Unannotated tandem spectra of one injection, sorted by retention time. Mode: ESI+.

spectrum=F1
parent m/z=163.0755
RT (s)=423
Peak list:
163.0753 / 10000, 105.0340 / 7363
//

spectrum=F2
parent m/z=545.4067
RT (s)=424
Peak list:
545.3986 / 10000, 337.1061 / 4382, 177.1653 / 337, 338.1074 / 305, 233.0843 / 274, 313.1909 / 256, 338.0260 / 235, 364.1749 / 232
349.1902 / 228, 117.0896 / 221, 233.0446 / 218, 234.1978 / 218, 231.2231 / 214, 527.3772 / 214, 251.0739 / 207, 435.3250 / 204
337.0526 / 200, 449.2932 / 190, 490.3684 / 190, 433.3198 / 186, 201.0850 / 183, 525.0789 / 183, 542.5091 / 183, 229.1531 / 179
334.2466 / 179, 255.1485 / 176, 372.2500 / 176, 399.2792 / 176, 401.2784 / 176, 447.1993 / 176, 243.2132 / 169, 513.2965 / 169
205.1595 / 165, 314.2287 / 165, 353.2404 / 162, 233.1730 / 158
//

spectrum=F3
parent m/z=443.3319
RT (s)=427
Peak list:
225.0746 / 10000, 315.0965 / 9616, 233.0839 / 9323, 108.0906 / 8352, 263.2383 / 7963, 131.0643 / 7669, 101.0701 / 7381, 163.0712 / 7285
281.1212 / 6992, 243.1855 / 6896, 441.3331 / 6800, 261.1102 / 6507, 279.1770 / 6411, 289.2570 / 6411, 110.0922 / 6309, 151.1177 / 6117
276.1562 / 6021, 130.1039 / 5925, 175.1141 / 5728, 181.1121 / 5632, 256.1686 / 5339, 389.2896 / 5243, 425.3173 / 5147, 159.1134 / 5051
179.0717 / 5051, 421.3076 / 5051, 107.0535 / 4952, 275.1630 / 4952, 155.1043 / 4856, 212.0713 / 4856, 282.1791 / 4856, 198.1314 / 4757
425.2708 / 4757, 112.1130 / 4661, 121.0990 / 4661, 269.1948 / 4661
//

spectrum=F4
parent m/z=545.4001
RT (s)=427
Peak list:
337.1035 / 10000, 545.3981 / 8921, 234.0709 / 1688, 338.1126 / 1433, 331.2099 / 1277, 233.0820 / 1234, 543.3546 / 1205, 345.0699 / 1021
153.1295 / 894, 506.3103 / 865, 163.0705 / 851, 528.4448 / 809, 337.0276 / 794, 219.1498 / 752, 233.1680 / 752, 267.0982 / 752
259.0963 / 695, 176.1332 / 681, 205.1124 / 681, 307.1431 / 681, 325.2027 / 681, 251.1416 / 652, 425.2635 / 652, 307.1180 / 638
99.0038 / 624, 117.0854 / 624, 267.1515 / 624, 395.3293 / 624, 164.0801 / 610, 201.0017 / 610, 424.3186 / 610, 488.2946 / 610
141.1710 / 596, 269.8629 / 596, 531.4190 / 596, 196.0932 / 582
//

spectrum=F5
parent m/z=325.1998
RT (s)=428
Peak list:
325.1961 / 10000, 95.0837 / 812, 289.2425 / 410, 221.1882 / 402, 309.2149 / 402, 253.2082 / 394, 291.2586 / 369, 307.2596 / 353
143.0645 / 336, 309.2605 / 328, 143.1089 / 312, 307.2255 / 312, 205.0481 / 303, 245.2266 / 303, 296.2982 / 295, 289.2778 / 279
265.2444 / 230
//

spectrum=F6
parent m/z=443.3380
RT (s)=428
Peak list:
261.1909 / 10000, 275.1638 / 10000, 179.0661 / 9810, 329.2426 / 9533, 233.0809 / 8313, 151.1015 / 7663, 289.1591 / 6633, 235.1945 / 6260
179.0453 / 6074, 189.1313 / 6074, 201.1528 / 5888, 333.1058 / 5793, 389.1587 / 5701, 387.2698 / 5512, 151.1463 / 5420, 163.1537 / 5420
163.0844 / 5234, 95.0497 / 5139, 149.0604 / 5139, 235.1605 / 5044, 355.2177 / 5044, 214.1573 / 4766, 269.1837 / 4766, 205.1477 / 4671
303.2346 / 4580, 441.3434 / 4580, 424.2619 / 4390, 187.1117 / 4204, 320.2190 / 4204, 327.1957 / 4204, 423.2882 / 4204, 97.0112 / 4112
203.1053 / 4112, 409.2798 / 4112, 227.1821 / 4018, 243.2022 / 4018
//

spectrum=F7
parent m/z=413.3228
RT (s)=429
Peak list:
413.3211 / 10000, 411.3663 / 2515, 411.3329 / 1360, 411.2967 / 743, 397.3329 / 388, 211.1476 / 383, 139.1522 / 372, 213.1480 / 355
222.1877 / 333, 393.3607 / 333, 163.0769 / 316, 167.0606 / 305, 377.2904 / 305, 263.2089 / 300, 394.2946 / 289, 394.3474 / 289
243.1887 / 283, 411.2475 / 266, 214.1700 / 261, 348.2561 / 261, 285.2547 / 255, 173.1267 / 250, 176.0661 / 233, 191.0659 / 216
174.9159 / 200, 410.8819 / 200, 261.1666 / 189, 245.2198 / 166, 367.2748 / 150, 393.2352 / 144, 359.3367 / 105, 404.8515 / 105
227.1230 / 89
//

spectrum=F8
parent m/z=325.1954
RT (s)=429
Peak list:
291.2690 / 10000, 111.0812 / 9713, 109.1109 / 9289, 191.1842 / 9289, 113.0302 / 7860, 139.1474 / 7573, 157.1099 / 7430, 221.2191 / 6288
275.1740 / 6145, 291.1631 / 4856, 95.0866 / 4716, 263.2387 / 4286, 323.1768 / 4142
//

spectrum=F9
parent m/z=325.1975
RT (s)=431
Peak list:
325.1938 / 10000, 175.1440 / 1289, 291.2530 / 1179, 130.0952 / 802, 222.9519 / 802, 111.1181 / 786, 323.1813 / 770, 288.2718 / 755
158.8407 / 723, 305.1854 / 723, 307.2459 / 707, 93.0738 / 692, 267.1162 / 676, 114.9690 / 629, 209.1652 / 582, 289.2364 / 503
303.1971 / 503, 154.9941 / 220
//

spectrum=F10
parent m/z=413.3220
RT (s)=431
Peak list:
413.3220 / 10000, 411.3383 / 2549, 411.3636 / 2275, 203.1199 / 1160, 411.3055 / 1081, 397.3477 / 887, 299.2645 / 865, 411.2671 / 762
151.1398 / 751, 311.2215 / 751, 217.0902 / 740, 397.3070 / 740, 264.1845 / 648, 163.1394 / 637, 223.2012 / 637, 317.2677 / 626
209.1205 / 591, 259.1609 / 535, 175.0965 / 523, 229.1546 / 512, 377.2350 / 489, 411.2322 / 466, 175.0844 / 455, 325.2485 / 455
329.3107 / 444, 398.3697 / 444, 411.1587 / 432, 181.1230 / 410, 240.1933 / 410, 398.3125 / 410, 411.1954 / 410, 148.1157 / 387
319.2997 / 387, 171.1101 / 364, 163.0609 / 353, 371.2527 / 341
//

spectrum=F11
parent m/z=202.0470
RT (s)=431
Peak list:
202.0489 / 10000, 86.0791 / 1091
//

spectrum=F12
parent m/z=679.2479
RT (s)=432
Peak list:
365.1351 / 10000, 337.1020 / 5146, 677.4783 / 3826, 366.1414 / 2822, 338.1094 / 1155, 367.1276 / 394, 243.0905 / 361, 365.0526 / 339
677.2378 / 287, 366.0828 / 210
//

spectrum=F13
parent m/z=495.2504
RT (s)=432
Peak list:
495.2533 / 10000, 439.1892 / 2275, 493.3424 / 2015, 493.2635 / 1437, 458.3329 / 709, 459.3554 / 709, 212.1085 / 679, 103.0736 / 609
283.1547 / 589, 460.3182 / 589, 293.2166 / 559, 342.3048 / 539, 254.0759 / 519, 441.1421 / 519, 296.2281 / 509, 440.1917 / 499
429.3517 / 489, 447.3592 / 489, 225.2193 / 469, 291.2302 / 469, 383.1181 / 459, 178.9419 / 399, 433.3264 / 399, 304.2140 / 389
413.2475 / 389, 245.1652 / 379, 261.1013 / 369, 435.3616 / 369, 435.2657 / 359, 493.1469 / 359, 239.1446 / 339, 325.1066 / 339
411.3166 / 339, 489.2835 / 339, 311.2144 / 329, 337.1089 / 319
//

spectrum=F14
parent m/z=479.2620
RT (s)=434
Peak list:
479.2636 / 10000, 477.2830 / 2700, 477.3260 / 1777, 207.0979 / 1316, 477.3634 / 1276, 477.2077 / 1235, 267.1535 / 950, 461.3220 / 950
269.2201 / 923, 175.8484 / 895, 179.0203 / 801, 319.2210 / 787, 438.2686 / 760, 257.1929 / 746, 234.2230 / 719, 361.2592 / 692
423.1817 / 692, 187.1499 / 679, 275.2743 / 638, 359.1797 / 638, 218.9845 / 624, 464.3018 / 624, 335.2257 / 611, 272.2440 / 570
233.1961 / 543, 286.2246 / 543, 395.2475 / 543, 225.1717 / 516, 269.1295 / 448, 398.2047 / 434, 177.1122 / 407, 247.1473 / 407
223.1473 / 380, 442.3070 / 380, 464.3789 / 366, 203.1042 / 353
//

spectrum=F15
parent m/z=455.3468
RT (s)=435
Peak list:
455.3435 / 10000, 439.3607 / 3511, 421.3282 / 2649, 439.3217 / 2080, 123.1148 / 1868, 413.3830 / 1702, 438.3449 / 1572, 453.3384 / 1477
414.3792 / 1288, 421.2781 / 1075, 203.1747 / 1028, 437.3418 / 993, 149.0506 / 981, 107.0939 / 910, 422.3282 / 898, 215.1418 / 886
440.3530 / 875, 255.2089 / 863, 271.1606 / 839, 183.0902 / 828, 379.2839 / 828, 395.3388 / 804, 163.1486 / 792, 396.3338 / 792
181.1178 / 768, 160.1222 / 745, 313.2837 / 745, 253.1965 / 733, 215.1628 / 698, 325.1594 / 698, 413.1831 / 698, 227.1816 / 685
271.1879 / 674, 415.2610 / 662, 164.1429 / 650, 236.1454 / 650
//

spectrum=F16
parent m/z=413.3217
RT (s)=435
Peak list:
413.3207 / 10000, 395.3666 / 5405, 411.3487 / 5015, 396.3569 / 2443, 201.1610 / 1710, 273.2113 / 1613, 141.0509 / 1254, 203.1425 / 1238
112.1226 / 1221, 213.1125 / 1221, 95.0889 / 1140, 187.1505 / 1140, 176.1410 / 1108, 371.3701 / 1075, 175.1313 / 1026, 201.1282 / 1010
119.0780 / 961, 161.1186 / 912, 229.1857 / 912, 281.2516 / 896, 397.3846 / 880, 159.1029 / 863, 215.1778 / 863, 297.2555 / 863
355.3277 / 847, 297.2355 / 831, 214.1596 / 814, 261.2129 / 814, 380.3336 / 814, 393.3508 / 814, 97.0960 / 798, 157.0950 / 798
299.2710 / 798, 394.9163 / 798, 97.0669 / 765, 211.1201 / 765
//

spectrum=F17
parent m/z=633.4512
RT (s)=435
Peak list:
633.4526 / 10000, 631.4093 / 4375, 631.3274 / 1868, 337.1009 / 1534, 365.1454 / 1180, 335.2210 / 914, 221.1451 / 865, 157.0832 / 688
165.1047 / 679, 331.1096 / 679, 356.2191 / 668, 516.2521 / 659, 545.4142 / 649, 223.1218 / 600, 317.1768 / 561, 315.2208 / 521
320.2289 / 511, 402.2855 / 511, 105.0310 / 501, 187.0691 / 501, 189.1708 / 501, 575.2319 / 501, 594.7439 / 492, 267.0850 / 482
343.2609 / 462, 251.1895 / 452, 289.2718 / 452, 422.2950 / 452, 317.1471 / 443, 289.1126 / 433, 443.2449 / 433, 577.4790 / 433
207.0228 / 423, 445.3015 / 423, 459.2221 / 423, 283.1847 / 413
//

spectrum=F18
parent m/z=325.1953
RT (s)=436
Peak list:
325.1981 / 10000, 199.1751 / 2096, 265.2502 / 2034, 109.0915 / 1719, 289.2837 / 1656, 200.1641 / 1572, 107.0399 / 1467, 137.0573 / 1426
116.0455 / 1405, 163.0760 / 1342, 305.1678 / 1321, 178.1752 / 1195, 173.1329 / 1174, 223.1909 / 1153, 266.2471 / 1111, 307.3012 / 1048
307.2682 / 859, 307.2194 / 797, 323.2617 / 734, 185.1367 / 231
//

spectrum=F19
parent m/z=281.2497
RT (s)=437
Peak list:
281.2531 / 10000, 263.2370 / 7192, 139.1590 / 6401, 139.0682 / 5615, 207.1734 / 5264, 237.1825 / 5264, 95.0875 / 5000, 198.1937 / 5000
240.2511 / 4824, 97.0655 / 4736, 211.1615 / 4473, 245.2263 / 4473, 226.2186 / 4299, 245.2101 / 4211, 265.2297 / 4036, 265.2486 / 4036
83.0494 / 3860, 125.1299 / 3772, 180.1196 / 3684, 219.2129 / 3071, 254.9679 / 2983, 182.1225 / 2018, 197.8965 / 1842, 263.8398 / 1754
133.1113 / 1492, 214.0064 / 1404
//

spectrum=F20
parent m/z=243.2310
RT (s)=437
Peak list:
200.2050 / 10000, 200.1881 / 9795, 95.0850 / 9390, 103.0804 / 2858
//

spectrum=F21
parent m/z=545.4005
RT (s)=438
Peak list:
545.3969 / 10000, 337.0994 / 5854, 233.0787 / 2493, 338.1155 / 759, 543.1814 / 602, 338.0822 / 587, 125.0858 / 566, 336.9851 / 516
307.2393 / 501, 412.3134 / 501, 501.3659 / 480, 163.0745 / 451, 189.1189 / 451, 265.1696 / 444, 485.3229 / 437, 271.1539 / 408
136.0526 / 401, 203.1463 / 401, 496.3804 / 401, 499.3678 / 387, 133.0946 / 380, 376.2318 / 365, 543.3415 / 358, 227.1258 / 344
257.1767 / 344, 266.1595 / 344, 329.2371 / 337, 305.1299 / 330, 483.3431 / 330, 417.2972 / 322, 526.3992 / 322, 469.2810 / 315
503.3651 / 315, 281.1786 / 308, 452.2613 / 308, 128.9351 / 301
//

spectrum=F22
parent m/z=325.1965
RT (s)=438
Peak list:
325.1989 / 10000, 289.2687 / 1305, 97.0709 / 896, 123.1206 / 802, 307.2643 / 770, 323.2459 / 770, 281.2839 / 692, 251.2460 / 660
249.2027 / 550, 290.2876 / 550, 305.2658 / 550
//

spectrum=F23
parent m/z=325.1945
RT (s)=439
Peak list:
135.1119 / 10000, 238.2277 / 7962, 125.1324 / 6194, 263.2737 / 6194, 265.1448 / 6107, 197.1900 / 5486, 163.1381 / 5311, 307.2915 / 5219
165.1296 / 4956, 265.2682 / 4864, 163.1170 / 4335, 237.2037 / 4335, 235.0851 / 4248, 273.2594 / 4248, 207.1834 / 4158, 227.1733 / 3981
98.9882 / 3893, 225.1664 / 3893, 307.0806 / 3185, 323.2456 / 3185, 321.7596 / 2920, 307.2319 / 2478, 307.2040 / 1769, 195.1881 / 1504
//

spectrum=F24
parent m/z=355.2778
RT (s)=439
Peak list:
353.2646 / 10000, 331.3050 / 9879, 319.2863 / 7954, 224.2030 / 7230, 321.2725 / 7109, 332.2999 / 6626, 243.2155 / 6506, 149.0602 / 5782
297.2372 / 5543, 340.2360 / 5543, 263.2641 / 5422, 147.0768 / 4940, 109.1053 / 4819, 321.2338 / 4578, 353.3073 / 4457, 313.2983 / 4216
333.3139 / 4095, 109.0655 / 3615, 339.2970 / 3615, 225.9968 / 2891
//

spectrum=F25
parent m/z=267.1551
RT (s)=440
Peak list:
267.1545 / 10000, 177.1756 / 1597, 233.1724 / 1528, 265.1385 / 555
//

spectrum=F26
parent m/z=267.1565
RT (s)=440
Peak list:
95.0863 / 10000, 249.1193 / 6362
//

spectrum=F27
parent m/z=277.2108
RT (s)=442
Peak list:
277.2131 / 10000, 149.0627 / 2510, 218.1038 / 2406, 261.1917 / 1821, 167.1357 / 1649, 205.0857 / 1649, 233.1007 / 1649, 95.0837 / 1409
151.1464 / 1237, 191.0854 / 825
//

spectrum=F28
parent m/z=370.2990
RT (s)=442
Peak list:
370.3000 / 10000, 171.1243 / 1192, 355.3301 / 1083, 221.1220 / 975, 179.1728 / 903, 297.3279 / 903, 368.1258 / 867, 275.2467 / 722
358.7589 / 722, 255.2134 / 686, 275.2664 / 686, 328.2986 / 650, 348.8924 / 632, 365.1852 / 415, 175.9066 / 235
//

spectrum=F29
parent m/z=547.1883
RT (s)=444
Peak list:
337.1028 / 10000, 172.0932 / 1836, 338.1064 / 1313, 508.3812 / 1282, 218.1996 / 1171, 545.3687 / 1171, 188.9927 / 1155, 347.1731 / 1155
528.4243 / 1076, 477.2864 / 1028, 137.0645 / 997, 233.0825 / 981, 545.2678 / 949, 487.2585 / 918, 542.9023 / 918, 359.2910 / 902
425.0241 / 886, 545.4076 / 886, 338.0739 / 870, 217.0764 / 854, 544.4123 / 854, 165.1531 / 839, 433.0916 / 839, 310.2740 / 775
119.0850 / 743, 324.1963 / 728, 493.1978 / 696, 267.0449 / 681, 183.0985 / 649, 388.3401 / 649, 447.3248 / 649, 416.2097 / 633
433.1976 / 633, 501.2312 / 601, 531.3290 / 585, 267.9265 / 554
//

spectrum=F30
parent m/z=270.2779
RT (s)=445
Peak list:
270.2772 / 10000, 153.1604 / 953, 185.1022 / 744, 253.1851 / 692, 234.2139 / 652, 170.1859 / 601, 100.0684 / 587, 203.1511 / 587
247.2141 / 522, 129.1304 / 457, 251.2378 / 339, 168.0619 / 235
//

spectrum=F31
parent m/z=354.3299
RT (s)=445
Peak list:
219.2043 / 10000, 179.1481 / 7867, 147.1153 / 7419, 111.0800 / 7308, 337.3268 / 7191, 332.2898 / 6970, 109.1053 / 6521, 195.1631 / 5956
336.3251 / 5956, 331.3072 / 5621, 139.1567 / 5283, 352.2390 / 5058, 285.1585 / 4834, 222.0434 / 4720, 352.2094 / 4720, 351.3135 / 4382
331.2569 / 4272, 319.2768 / 4158, 336.2888 / 4158, 352.3371 / 4158, 191.1759 / 3934, 193.2007 / 3596, 313.2933 / 3596, 212.2068 / 3485
101.0373 / 3371, 302.3057 / 3035, 333.3474 / 2923, 301.2899 / 2136
//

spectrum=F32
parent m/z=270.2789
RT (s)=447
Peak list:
270.2791 / 10000, 157.1268 / 1663, 109.1019 / 1501, 143.0738 / 1293, 101.0595 / 1224, 125.0738 / 1201, 216.1629 / 1201, 227.1956 / 1178
253.1460 / 1063, 233.2249 / 947, 251.2400 / 831, 251.1816 / 762, 196.8959 / 646
//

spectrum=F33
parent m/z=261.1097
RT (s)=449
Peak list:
261.1110 / 10000, 185.0778 / 447
//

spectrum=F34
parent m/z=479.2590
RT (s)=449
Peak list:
479.2594 / 10000, 263.2432 / 1223, 461.3566 / 1110, 175.1560 / 971, 459.3324 / 782, 285.1774 / 731, 335.1670 / 719, 275.2566 / 668
465.3873 / 668, 327.2920 / 593, 175.1034 / 567, 343.3043 / 567, 380.2817 / 542, 93.0724 / 530, 299.2351 / 530, 386.3564 / 504
149.0621 / 492, 399.2707 / 492, 281.2287 / 479, 423.1761 / 479, 174.1149 / 467, 398.3470 / 454, 171.0698 / 416, 242.1335 / 416
235.1050 / 403, 221.0699 / 378, 358.2798 / 378, 436.2890 / 366, 331.2884 / 353, 423.3445 / 341, 444.3554 / 341, 423.1100 / 328
430.3448 / 328, 421.3434 / 315, 137.1244 / 303, 463.2416 / 303
//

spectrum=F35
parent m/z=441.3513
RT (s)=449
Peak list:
441.3466 / 10000, 339.2526 / 7090, 423.3770 / 6455, 109.1013 / 5977, 95.0859 / 4551, 237.1428 / 4551, 231.1991 / 4285, 201.1826 / 4233
295.2402 / 3862, 423.3425 / 3862, 191.1797 / 3704, 193.1177 / 3545, 157.1081 / 3440, 217.1968 / 3386, 219.1493 / 3333, 147.0931 / 3281
272.1484 / 3281, 439.3404 / 3281, 281.2503 / 3228, 405.3647 / 3123, 145.1046 / 3015, 111.1118 / 2964, 189.1056 / 2910, 407.3102 / 2856
423.2839 / 2856, 110.1058 / 2805, 323.2845 / 2805, 233.0870 / 2751, 273.1814 / 2751, 424.3468 / 2751, 269.1869 / 2698, 425.3417 / 2698
189.1294 / 2593, 201.1658 / 2593, 312.2112 / 2593, 427.1515 / 2539
//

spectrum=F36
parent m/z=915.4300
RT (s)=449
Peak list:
601.3087 / 10000, 602.3087 / 2367, 315.0945 / 1301, 601.1450 / 753, 603.3309 / 540, 527.2188 / 467, 602.2436 / 399, 528.2344 / 385
316.0971 / 372, 188.0181 / 345, 259.0406 / 336, 415.1012 / 331, 259.0085 / 327, 576.2971 / 322, 241.0272 / 308, 382.2768 / 308
309.2714 / 290, 443.1749 / 286, 127.0205 / 268, 221.1872 / 249, 455.3187 / 249, 547.3608 / 249, 230.1016 / 245, 217.0518 / 240
399.1923 / 240, 527.1024 / 236, 717.3177 / 236, 598.3148 / 231, 350.7513 / 222, 155.1063 / 218, 233.0975 / 218, 251.1329 / 218
345.1685 / 218, 382.1526 / 218, 602.1695 / 218, 860.5739 / 218
//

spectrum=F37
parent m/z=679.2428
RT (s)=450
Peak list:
365.1342 / 10000, 337.0984 / 4309, 366.1386 / 1770, 338.1006 / 804, 365.0654 / 517, 367.1349 / 338, 291.1808 / 258, 676.4390 / 210
//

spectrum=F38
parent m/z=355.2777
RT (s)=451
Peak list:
355.2830 / 10000, 331.3062 / 8667, 83.0819 / 2554, 91.0559 / 1522, 310.3107 / 1440, 149.0949 / 1359, 112.0770 / 1332, 153.0890 / 1332
121.1024 / 1305, 95.0880 / 1277, 261.2302 / 1250, 117.0700 / 1114, 235.0755 / 1087, 317.2701 / 1087, 148.9711 / 1033, 249.9289 / 1005
313.2630 / 870, 297.2527 / 788, 159.1243 / 761, 332.2979 / 761, 271.1617 / 734, 353.2156 / 734, 349.3024 / 489
//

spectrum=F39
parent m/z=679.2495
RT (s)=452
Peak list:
365.1355 / 10000, 337.1035 / 4041, 366.1382 / 1417, 338.1114 / 1256, 367.1478 / 566, 339.1183 / 282, 677.3157 / 222, 157.1085 / 207
365.2154 / 204, 366.0769 / 204, 305.1858 / 202
//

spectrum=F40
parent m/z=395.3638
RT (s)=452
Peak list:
395.3674 / 10000, 393.3544 / 2203, 199.1443 / 2013, 127.0754 / 1716, 250.1604 / 1716, 201.1573 / 1589, 211.1495 / 1504, 261.1974 / 1334
227.1905 / 1313, 195.1212 / 1293, 251.1996 / 1250, 109.0990 / 1229, 388.0486 / 1165, 197.1400 / 1102, 209.2285 / 1102, 338.1019 / 1102
213.1600 / 1080, 176.1515 / 1038, 361.2832 / 1038, 160.1201 / 1017, 241.1801 / 1017, 380.2861 / 953, 173.1375 / 932, 242.1919 / 932
277.2090 / 932, 181.1577 / 869, 377.2290 / 869, 377.3054 / 869, 380.3125 / 869, 162.1398 / 847, 297.1158 / 826, 393.2841 / 826
393.2044 / 805, 133.0982 / 784, 181.1922 / 784, 379.3387 / 784
//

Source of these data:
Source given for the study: environmental samples
Mass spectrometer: maXis
Material: soil swab near human cadaver
Method: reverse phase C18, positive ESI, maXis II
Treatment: cadaver decomposition
Setting: semi-arid steppe facility
Title: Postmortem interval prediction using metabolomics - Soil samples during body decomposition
